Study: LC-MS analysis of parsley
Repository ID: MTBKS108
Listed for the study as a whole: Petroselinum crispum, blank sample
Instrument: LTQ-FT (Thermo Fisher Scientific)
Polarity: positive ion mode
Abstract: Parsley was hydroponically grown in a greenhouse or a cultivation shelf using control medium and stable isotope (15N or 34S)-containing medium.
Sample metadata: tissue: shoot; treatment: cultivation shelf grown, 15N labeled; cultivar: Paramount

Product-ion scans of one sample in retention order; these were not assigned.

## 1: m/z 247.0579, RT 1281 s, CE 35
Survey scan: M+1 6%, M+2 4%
114.9178	7
144.8216	4
158.9355	4
161.0071	4
171.0652	8
186.8857	10
199.0702	5
200.7878	7
203.0885	7
219.1229	8
229.0599	100
230.2304	5

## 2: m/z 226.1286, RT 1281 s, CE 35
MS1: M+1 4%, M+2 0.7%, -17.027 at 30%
162.8883	10
208.7744	100

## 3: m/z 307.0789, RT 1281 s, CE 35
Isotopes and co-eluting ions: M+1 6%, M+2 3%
112.9900	6
142.9297	8
174.9870	63
183.2313	5
201.0316	14
208.9417	20
233.1238	6
239.0405	18
261.0867	100
277.2457	4
279.0892	7
287.8906	7
289.0997	83

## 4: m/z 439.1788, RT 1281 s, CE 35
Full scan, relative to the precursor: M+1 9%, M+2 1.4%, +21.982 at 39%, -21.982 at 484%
231.0529	100
291.2583	12
305.3010	15
307.3600	14
309.0620	39
323.3865	16
333.1912	12
347.1869	23
353.0514	12
357.3171	31
370.8941	22
379.1685	14
395.3063	64
403.1334	56
420.9283	40

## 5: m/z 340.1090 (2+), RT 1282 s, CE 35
144.9144	12
162.9200	25
208.8990	14
212.8849	16
235.8812	100
295.9351	10
316.9496	44
425.0213	33
471.0981	75

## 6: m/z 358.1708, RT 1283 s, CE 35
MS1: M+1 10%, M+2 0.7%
208.7583	11
258.8645	29
294.9062	100

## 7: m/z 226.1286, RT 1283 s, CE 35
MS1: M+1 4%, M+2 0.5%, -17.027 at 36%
162.8615	9
208.8085	100

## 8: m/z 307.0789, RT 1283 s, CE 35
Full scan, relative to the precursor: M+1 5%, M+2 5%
130.0667	4
162.8914	7
174.9522	40
208.7637	4
246.9878	13
257.2148	12
261.0541	65
265.8131	4
275.1103	4
289.1450	100

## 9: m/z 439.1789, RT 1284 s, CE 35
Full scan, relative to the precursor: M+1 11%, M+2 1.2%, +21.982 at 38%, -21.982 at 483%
157.2047	10
225.2245	10
231.1057	100
247.1397	11
247.8011	6
297.1343	15
307.2122	54
308.7798	12
328.9344	15
333.2208	39
334.6928	35
349.0132	9
395.1948	43
409.4514	9
421.2979	40

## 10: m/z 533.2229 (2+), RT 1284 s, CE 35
282.3769	100

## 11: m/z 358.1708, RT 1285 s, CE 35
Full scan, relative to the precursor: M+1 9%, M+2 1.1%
258.7183	41
294.9968	100
340.3965	76
341.0298	26

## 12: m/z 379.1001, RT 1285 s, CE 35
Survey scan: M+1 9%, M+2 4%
194.9884	4
216.9074	4
240.7949	8
251.0226	6
272.0270	64
272.8805	8
276.1063	100
277.2167	49
288.9467	20
289.7354	5
293.2773	5
302.2239	19
304.2654	6
312.0573	22
313.2098	14
314.0359	6
321.2098	13
342.0815	14
342.7473	6
360.1734	47

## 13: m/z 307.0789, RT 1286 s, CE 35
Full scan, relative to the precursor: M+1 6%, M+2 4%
143.0646	6
163.1893	9
172.8437	11
175.0116	70
176.8905	5
187.1871	5
208.9392	24
219.1839	7
234.7684	7
244.7851	5
246.9123	6
261.0568	97
274.8567	37
288.1259	7
289.1688	100
291.1951	7
297.2324	8

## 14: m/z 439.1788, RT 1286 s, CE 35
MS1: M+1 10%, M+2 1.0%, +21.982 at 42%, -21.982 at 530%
145.1651	31
225.1374	24
231.1173	100
267.1096	17
272.9626	12
291.1189	14
304.9747	10
309.2444	44
317.2916	10
348.7316	22
384.0592	16
395.1983	91
421.0932	42

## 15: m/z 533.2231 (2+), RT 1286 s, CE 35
385.0755	100
488.6738	48
515.5612	95

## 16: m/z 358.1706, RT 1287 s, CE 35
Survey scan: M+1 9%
208.7802	14
258.7600	36
295.0670	98
339.3488	10
340.0304	5
340.7649	100

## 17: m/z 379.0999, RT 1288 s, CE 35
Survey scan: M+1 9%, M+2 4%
120.8593	8
136.0377	7
137.0002	7
170.9772	6
246.9367	5
250.7589	6
263.1766	14
271.9863	68
273.0102	32
275.9152	100
277.0578	95
288.1496	6
289.0252	12
301.0789	5
302.1795	8
303.1455	10
304.9922	5
312.0024	26
313.1961	21
324.3944	7
324.9988	7
331.3275	5
333.1649	5
335.2852	10
343.2589	6
348.1224	12
356.0390	9
360.0873	18
361.2647	62

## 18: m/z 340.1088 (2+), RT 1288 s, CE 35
144.9971	12
162.8727	29
208.9464	13
212.9737	16
235.8667	100
295.9828	10
316.8443	50
425.0681	37
469.2413	5
471.1213	83

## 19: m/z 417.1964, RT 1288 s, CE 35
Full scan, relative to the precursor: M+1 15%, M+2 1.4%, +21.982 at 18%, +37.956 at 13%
170.0518	100
191.1604	43
223.1507	38
248.0085	36
286.1633	24
314.0485	24
321.8760	28
356.3926	46
373.9875	98
398.7995	26
400.4367	21

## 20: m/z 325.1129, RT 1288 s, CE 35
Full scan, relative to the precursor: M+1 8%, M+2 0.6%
220.2507	19
268.1332	100
269.2035	16

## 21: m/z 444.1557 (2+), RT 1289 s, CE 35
235.9967	7
279.8704	15
296.0100	7
309.1100	5
340.0740	100
383.8275	5
398.2347	29
416.4969	5

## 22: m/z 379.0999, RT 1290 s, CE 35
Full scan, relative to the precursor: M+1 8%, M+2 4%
138.0263	7
230.1198	22
245.2698	12
246.8641	13
271.8785	45
272.9427	26
276.0396	65
277.0641	100
289.0612	20
295.1032	7
301.2857	16
302.3548	11
303.1299	36
311.9856	46
313.0431	48
332.0571	5
334.3784	7
336.0214	15
343.0188	9
348.0916	22
350.2631	6
359.8820	15
361.1718	47

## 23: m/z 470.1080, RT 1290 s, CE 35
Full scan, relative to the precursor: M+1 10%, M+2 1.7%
276.0547	7
378.1511	15
424.0390	100

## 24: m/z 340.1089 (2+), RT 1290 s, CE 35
144.9062	11
162.9330	24
208.8881	13
213.0501	13
235.8578	100
296.0454	8
316.9333	45
365.0607	4
425.0979	35
469.0713	4
471.1190	69

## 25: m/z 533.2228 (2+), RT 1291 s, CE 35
399.1478	100
497.4854	81

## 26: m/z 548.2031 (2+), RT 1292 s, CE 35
309.2911	26
336.9614	36
339.2934	100
340.0780	40
418.2054	21
420.1042	60
507.0018	24
530.0559	24
530.8274	22

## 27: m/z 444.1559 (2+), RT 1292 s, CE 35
234.8682	6
279.9904	8
295.8246	6
339.4859	9
340.0889	100
347.9908	8
397.9461	18
471.0362	6

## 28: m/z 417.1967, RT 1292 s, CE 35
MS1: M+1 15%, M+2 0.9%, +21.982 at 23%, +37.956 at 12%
188.8747	14
266.9015	22
310.1571	12
320.9224	15
325.3007	13
327.1829	12
349.0345	13
357.3011	15
359.1382	16
371.2888	15
399.2201	100

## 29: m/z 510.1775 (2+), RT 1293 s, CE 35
301.8912	55
333.3439	69
334.2651	79
358.1860	65
405.9698	58
486.8830	58
492.2479	100

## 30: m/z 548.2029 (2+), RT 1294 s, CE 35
171.0818	29
176.8389	21
310.3578	18
340.1871	100
371.3557	38
459.5750	27
481.9085	16
530.8754	18

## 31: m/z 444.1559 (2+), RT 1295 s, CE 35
236.0880	13
261.9814	11
340.1533	100
348.0583	13
357.2899	9
369.7508	16
380.0177	9
394.6023	12
398.2910	53
426.2068	10

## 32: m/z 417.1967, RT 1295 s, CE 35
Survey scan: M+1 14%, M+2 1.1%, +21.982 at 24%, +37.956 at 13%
146.1547	20
332.4790	42
387.4167	25
399.2172	100

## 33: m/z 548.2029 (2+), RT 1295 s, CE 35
340.0811	59
443.9291	100

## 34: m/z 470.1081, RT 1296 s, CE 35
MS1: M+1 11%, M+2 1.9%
276.0331	7
360.0734	4
378.0867	14
424.0292	100

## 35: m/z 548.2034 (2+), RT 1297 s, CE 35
208.1399	51
235.9629	38
338.9311	51
340.0349	64
364.6998	38
401.4253	38
414.4163	56
415.5966	100
416.2003	51
443.0217	56
444.0972	87
449.3979	98
503.1999	43
529.2689	43
530.3104	38
531.2180	60
538.5922	69

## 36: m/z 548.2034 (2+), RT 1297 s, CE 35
340.1013	30
443.9412	100
503.0856	6

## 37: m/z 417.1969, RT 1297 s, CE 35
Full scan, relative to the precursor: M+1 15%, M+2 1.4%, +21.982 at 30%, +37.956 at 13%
202.9728	21
230.8412	10
287.0918	16
326.2161	19
331.6626	18
371.3606	43
373.3794	11
397.1815	13
399.0382	100
408.7680	24

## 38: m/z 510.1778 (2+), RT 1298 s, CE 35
316.3677	62
333.2988	57
334.2188	100
427.6453	73
492.7880	52

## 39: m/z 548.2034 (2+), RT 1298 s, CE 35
309.4452	24
340.4042	47
366.4329	59
433.7230	29
444.1700	100
450.1881	37
503.2679	37
530.1335	39
530.9705	34

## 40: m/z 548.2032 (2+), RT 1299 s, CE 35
340.0095	40
424.8568	6
443.8195	100
457.5336	5
503.6721	4
516.6640	6
539.3353	6
